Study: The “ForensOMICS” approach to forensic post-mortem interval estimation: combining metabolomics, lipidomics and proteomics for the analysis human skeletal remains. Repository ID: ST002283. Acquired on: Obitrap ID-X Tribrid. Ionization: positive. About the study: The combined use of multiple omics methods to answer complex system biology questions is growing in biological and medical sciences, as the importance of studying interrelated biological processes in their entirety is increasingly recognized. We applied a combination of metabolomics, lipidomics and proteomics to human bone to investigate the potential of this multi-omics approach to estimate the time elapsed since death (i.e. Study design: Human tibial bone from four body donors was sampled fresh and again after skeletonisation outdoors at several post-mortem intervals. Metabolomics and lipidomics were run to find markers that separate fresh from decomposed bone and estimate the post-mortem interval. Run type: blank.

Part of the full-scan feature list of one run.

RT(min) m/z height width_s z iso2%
0.11 422.385 1.5e6 1 - -
0.11 466.411 1.2e6 1 1 -
0.11 554.463 6.1e5 1 1 -
0.14 623.954 1.7e6 13 - -
0.14 659.514 1.0e6 5 - -
0.14 800.059 8.3e5 5 2 -
0.15 584.473 1.0e6 5 - -
0.15 879.611 6.7e5 3 - -
0.16 777.544 1.4e6 3 - -
0.16 510.437 8.7e5 4 - -
0.16 734.522 8.4e5 4 - -
0.16 822.072 8.3e5 3 - -
0.16 672.526 6.5e5 5 - -
0.16 554.463 5.9e5 4 1 -
0.21 799.557 1.2e6 1 - -
0.24 513.843 7.5e5 1 - -
0.28 821.569 7.3e5 1 - -
0.36 513.842 9.9e6 1 - -
0.44 592.754 7.1e5 1 - -
0.44 836.588 6.8e5 2 1 -
0.44 584.437 6.6e5 9 - -
0.44 901.625 6.5e5 1 - -
0.44 904.692 5.9e5 2 - -
0.44 705.012 5.5e5 2 - -
0.49 835.585 1.3e6 1 - -
0.49 880.113 6.9e5 1 1 -
0.49 756.534 6.9e5 1 - -
0.49 948.719 6.5e5 1 - -
0.49 554.463 6.0e5 1 - -
0.54 748.035 3.1e6 3 - -
0.54 769.547 3.0e6 4 2 -
0.54 813.572 2.0e6 1 2 -
0.54 712.007 1.8e6 4 1 -
0.54 644.494 1.8e6 3 - -
0.54 704.510 1.8e6 1 - -
0.54 778.045 1.5e6 1 - -
0.54 571.461 1.2e6 3 - -
0.54 466.410 1.0e6 1 - -
0.54 776.572 8.4e5 2 - -
0.54 800.059 8.2e5 3 2 -
0.54 734.521 7.8e5 4 - -
0.54 364.343 7.3e5 1 - -
0.54 860.666 7.0e5 3 - -
0.54 822.072 6.1e5 1 1 -
0.55 378.359 8.8e5 1 - -
0.82 513.843 1.2e6 1 - -
0.90 513.843 7.0e5 1 - -
0.97 792.061 1.9e6 4 - -
0.97 510.437 1.0e6 4 - -
0.97 628.500 8.9e5 1 - -
0.97 992.744 7.5e5 1 - -
0.97 1036.771 7.2e5 1 1 22
0.97 814.576 7.1e5 1 - -
0.97 902.126 6.8e5 1 - -
0.97 879.611 6.8e5 1 - -
0.97 554.463 6.7e5 2 1 -
0.97 1080.796 6.4e5 1 - -
1.10 726.524 1.7e6 2 - -
1.10 496.421 1.6e6 2 1 -
1.10 790.588 1.6e6 2 - -
1.10 879.611 9.1e5 2 - -
1.10 554.462 8.3e5 2 - -
1.10 948.719 7.6e5 2 - -
1.10 1036.771 7.0e5 2 - -
1.10 672.526 6.9e5 3 - -
1.10 843.583 6.5e5 1 2 -
1.10 747.567 6.4e5 3 - -
1.10 749.038 6.0e5 1 - -
1.10 716.552 5.9e5 1 - -
1.10 717.521 5.8e5 1 - -
1.10 682.999 5.8e5 1 - -
1.10 1168.849 5.7e5 2 - -
1.14 513.843 5.7e5 1 - -
1.19 513.843 1.2e6 2 - -
1.28 466.410 1.4e6 2 1 -
1.28 510.437 1.3e6 1 - -
1.28 540.447 1.3e6 4 1 -
1.28 422.385 1.3e6 4 1 -
1.28 778.046 1.2e6 4 1 -
1.28 452.395 1.2e6 3 - -
1.28 732.546 1.1e6 3 - -
1.28 834.614 1.0e6 3 - -
1.28 703.540 9.7e5 3 1 -
1.28 821.569 8.5e5 3 - -
1.28 554.463 7.7e5 3 1 -
1.28 878.640 6.2e5 4 - -
1.28 844.084 6.1e5 2 1 -
1.28 705.012 6.0e5 2 - -
1.29 748.537 1.5e6 4 - -
1.29 835.585 1.5e6 3 2 -
1.29 799.557 1.3e6 2 - -
1.29 858.100 1.1e6 2 2 -
1.29 690.495 9.5e5 2 - -
1.29 879.610 7.5e5 2 2 -
1.29 622.105 6.5e5 2 - -
1.29 1080.797 6.0e5 3 - -
1.29 816.640 5.9e5 3 1 -
1.29 607.429 5.7e5 2 - -
1.30 992.745 7.0e5 3 1 -
1.52 858.100 8.2e5 4 - -
1.52 731.458 8.0e5 2 - -
1.52 523.001 7.2e5 4 - -
1.52 753.471 6.1e5 4 - -
1.52 622.105 6.0e5 2 - -
1.54 791.559 2.4e6 1 - -
1.54 756.033 1.4e6 1 - -
1.54 835.585 1.3e6 1 - -
1.54 778.046 1.2e6 1 - -
1.54 857.599 1.1e6 4 - -
1.54 466.411 1.1e6 1 1 -
1.54 643.406 1.1e6 4 2 -
1.54 510.437 1.0e6 1 1 -
1.54 687.432 1.0e6 3 2 -
1.54 665.420 9.2e5 4 2 -
1.54 709.446 7.9e5 4 2 -
1.54 880.113 7.8e5 1 1 -
1.54 708.512 7.6e5 6 - -
1.54 621.393 7.6e5 4 1 -
1.54 592.754 7.1e5 1 - -
1.54 672.526 7.1e5 3 1 -
1.54 552.352 7.0e5 2 - -
1.54 775.484 7.0e5 3 1 -
1.54 537.677 6.9e5 2 - -
1.54 673.495 6.6e5 1 - -
1.54 771.051 6.3e5 1 - -
1.54 860.666 6.0e5 5 - -
1.54 731.961 5.8e5 3 2 -
1.54 1036.771 5.7e5 5 - -
1.54 753.973 5.7e5 1 - -
1.54 1080.797 5.6e5 1 1 -
1.62 365.106 8.4e5 3 1 -
1.64 476.307 1.3e6 4 1 -
1.64 520.333 1.0e6 3 1 -
1.64 564.359 6.8e5 4 1 -
1.66 388.255 1.8e6 3 - -
1.66 432.281 1.6e6 4 1 -
1.66 393.211 1.0e6 1 1 -
1.66 437.237 7.9e5 1 1 -
1.66 487.362 6.7e5 1 - -
1.66 531.388 6.6e5 1 - -
1.66 575.413 5.9e5 2 - -
1.82 635.414 5.6e5 2 - -
1.91 592.420 5.9e5 2 - -
1.92 880.113 7.4e5 2 - -
1.92 607.095 7.0e5 1 - -
1.92 836.588 5.9e5 6 - -
1.94 364.343 6.3e5 8 - -
1.95 452.395 1.4e6 7 - -
1.99 468.390 2.1e6 9 - -
1.99 496.422 1.4e6 3 1 -
1.99 408.369 1.3e6 7 - -
1.99 584.473 8.1e5 2 - -
1.99 1036.771 5.6e5 2 - -
1.99 860.666 5.6e5 3 - -
2.04 466.411 1.3e6 2 1 -
2.04 422.385 1.3e6 7 1 -
2.04 510.437 1.2e6 1 1 -
2.04 548.728 7.4e5 7 - -
2.04 1080.797 7.4e5 1 - -
2.04 690.495 7.1e5 8 - -
2.04 554.463 5.7e5 2 1 -
2.10 459.489 7.4e6 4 1 -
2.10 879.612 5.8e5 2 - -
2.14 857.598 9.3e5 1 2 -
2.14 992.744 6.9e5 1 - -
2.14 844.084 6.6e5 1 - -
2.14 554.463 6.2e5 1 - -
2.14 673.495 5.7e5 1 - -
2.14 672.490 5.6e5 5 - -
2.19 584.187 6.4e5 5 1 33
2.22 776.573 8.1e5 8 1 -
2.23 448.291 1.3e6 4 1 -
2.27 732.547 1.1e6 9 1 -
2.30 688.521 1.5e6 9 1 -
2.33 644.495 2.2e6 6 1 -
2.33 532.354 1.7e6 5 1 -
2.33 600.468 2.6e6 8 1 8
2.33 515.551 1.8e6 2 1 -
2.33 510.437 6.9e5 4 - -
2.33 523.246 6.7e5 3 1 -
2.35 486.294 1.3e6 5 - -
2.35 503.320 1.1e6 5 1 -
2.36 485.290 4.3e6 5 - -
2.36 502.317 3.7e6 5 - -
2.36 463.131 1.9e6 5 1 24
2.36 530.348 2.1e7 5 1 -
2.36 445.121 8.5e5 5 1 -
2.36 371.102 8.4e5 5 1 -
2.37 508.189 4.9e6 3 1 24
2.37 507.272 8.0e5 4 1 -
2.42 557.445 7.6e5 9 1 -
2.43 844.085 6.7e5 6 - -
2.45 512.416 2.8e6 6 1 5
2.45 755.531 1.8e6 11 2 -
2.45 777.544 1.5e6 8 2 -
2.45 799.557 1.4e6 5 2 -
2.45 821.570 1.1e6 5 2 -
2.45 843.583 7.8e5 5 1 -
2.45 469.393 5.8e5 8 - -
2.45 539.050 5.6e5 8 3 -
